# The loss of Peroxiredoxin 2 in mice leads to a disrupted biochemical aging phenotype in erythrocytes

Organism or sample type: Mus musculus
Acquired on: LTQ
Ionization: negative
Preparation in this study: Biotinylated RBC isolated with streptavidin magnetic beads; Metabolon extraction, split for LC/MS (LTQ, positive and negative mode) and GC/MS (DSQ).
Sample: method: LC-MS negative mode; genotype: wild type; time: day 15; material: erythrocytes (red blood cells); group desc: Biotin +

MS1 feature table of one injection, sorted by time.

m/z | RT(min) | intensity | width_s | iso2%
429.2 | 3.15 | 1.4e3 | 7 | -
268.2 | 3.16 | 2.0e3 | 7 | -
330.3 | 3.17 | 3.6e3 | 5 | -
273.0 | 3.18 | 2.1e3 | 2 | -
237.2 | 3.18 | 1.8e3 | 5 | -
325.3 | 3.18 | 1.5e3 | 7 | -
462.2 | 3.19 | 9.0e3 | 2 | -
439.1 | 3.19 | 1.7e3 | 2 | -
315.2 | 3.19 | 1.5e3 | 6 | -
673.4 | 3.19 | 1.4e3 | 2 | -
251.7 | 3.19 | 1.4e3 | 4 | -
360.9 | 3.19 | 1.3e3 | 3 | -
353.3 | 3.20 | 1.4e3 | 7 | -
280.6 | 3.20 | 2.1e3 | 5 | -
286.5 | 3.20 | 1.8e3 | 7 | -
276.5 | 3.20 | 1.6e3 | 3 | -
265.1 | 3.21 | 2.0e3 | 5 | -
432.9 | 3.21 | 1.6e3 | 2 | -
386.3 | 3.22 | 1.7e3 | 4 | -
392.5 | 3.22 | 1.4e3 | 3 | -
499.3 | 3.22 | 1.3e3 | 2 | -
262.5 | 3.22 | 1.3e3 | 7 | -
267.2 | 3.23 | 2.8e3 | 10 | -
547.8 | 3.23 | 1.3e3 | 4 | -
156.4 | 3.24 | 3.4e3 | 5 | -
385.1 | 3.24 | 3.0e3 | 2 | -
691.5 | 3.24 | 2.8e3 | 2 | -
266.5 | 3.24 | 2.2e3 | 8 | -
314.7 | 3.24 | 1.3e3 | 5 | -
196.1 | 3.24 | 2.4e3 | 20 | -
234.2 | 3.24 | 1.8e3 | 4 | -
417.4 | 3.25 | 1.4e3 | 6 | -
513.2 | 3.25 | 1.3e3 | 5 | -
197.1 | 3.26 | 7.3e3 | 3 | -
258.6 | 3.26 | 2.4e3 | 2 | -
326.5 | 3.26 | 1.7e3 | 6 | -
290.9 | 3.26 | 1.7e3 | 3 | -
345.3 | 3.26 | 1.5e3 | 6 | -
474.2 | 3.26 | 1.4e3 | 7 | -
374.1 | 3.26 | 1.3e3 | 5 | -
202.3 | 3.27 | 4.5e3 | 4 | -
426.6 | 3.27 | 1.6e3 | 3 | -
558.4 | 3.27 | 1.3e3 | 4 | -
456.4 | 3.27 | 2.2e3 | 9 | -
259.2 | 3.27 | 1.4e3 | 8 | -
338.7 | 3.28 | 1.4e3 | 10 | -
373.0 | 3.29 | 3.5e3 | 5 | -
240.1 | 3.29 | 2.9e3 | 2 | -
476.4 | 3.30 | 1.9e3 | 3 | -
539.7 | 3.30 | 1.8e3 | 5 | -
400.5 | 3.30 | 2.4e3 | 9 | -
467.2 | 3.31 | 1.8e3 | 3 | -
367.1 | 3.31 | 1.4e3 | 4 | -
521.0 | 3.31 | 1.3e3 | 3 | -
274.2 | 3.31 | 1.3e3 | 4 | -
382.6 | 3.31 | 1.3e3 | 3 | -
245.0 | 3.32 | 6.3e3 | 3 | -
360.9 | 3.32 | 2.2e3 | 2 | -
237.1 | 3.32 | 1.8e3 | 2 | -
379.8 | 3.32 | 1.5e3 | 4 | -
328.5 | 3.33 | 3.4e3 | 4 | -
280.4 | 3.33 | 2.4e3 | 7 | -
735.6 | 3.33 | 1.7e3 | 2 | -
304.6 | 3.33 | 1.7e3 | 4 | -
373.5 | 3.33 | 1.6e3 | 7 | -
488.9 | 3.33 | 1.5e3 | 4 | -
483.7 | 3.33 | 1.4e3 | 5 | -
482.6 | 3.33 | 1.4e3 | 6 | -
332.8 | 3.33 | 1.3e3 | 4 | -
471.4 | 3.33 | 1.3e3 | 2 | -
272.7 | 3.33 | 1.7e3 | 4 | -
473.1 | 3.33 | 1.3e3 | 3 | -
626.4 | 3.33 | 1.3e3 | 5 | -
224.1 | 3.34 | 2.1e3 | 4 | -
286.6 | 3.34 | 2.1e3 | 18 | -
370.8 | 3.34 | 1.3e3 | 2 | -
208.1 | 3.35 | 8.7e3 | 2 | -
534.7 | 3.35 | 1.5e3 | 2 | -
272.4 | 3.35 | 1.5e3 | 5 | -
330.8 | 3.36 | 5.9e3 | 3 | -
274.8 | 3.36 | 2.6e3 | 2 | -
324.9 | 3.36 | 2.3e3 | 5 | -
479.6 | 3.36 | 1.7e3 | 6 | -
310.3 | 3.36 | 1.4e3 | 10 | -
468.7 | 3.36 | 1.3e3 | 6 | -
375.4 | 3.36 | 1.3e3 | 9 | -
252.1 | 3.36 | 8.1e3 | 3 | -
142.2 | 3.36 | 4.2e3 | 3 | -
491.7 | 3.36 | 1.7e3 | 2 | -
418.9 | 3.36 | 1.6e3 | 4 | -
314.5 | 3.36 | 1.4e3 | 4 | -
307.3 | 3.36 | 1.4e3 | 4 | -
250.4 | 3.38 | 3.0e3 | 4 | -
398.5 | 3.38 | 2.0e3 | 5 | -
328.2 | 3.38 | 1.8e3 | 4 | -
571.9 | 3.38 | 1.6e3 | 4 | -
344.5 | 3.38 | 1.6e3 | 8 | -
335.7 | 3.38 | 1.5e3 | 4 | -
451.2 | 3.39 | 2.2e3 | 4 | -
433.9 | 3.39 | 1.6e3 | 3 | -
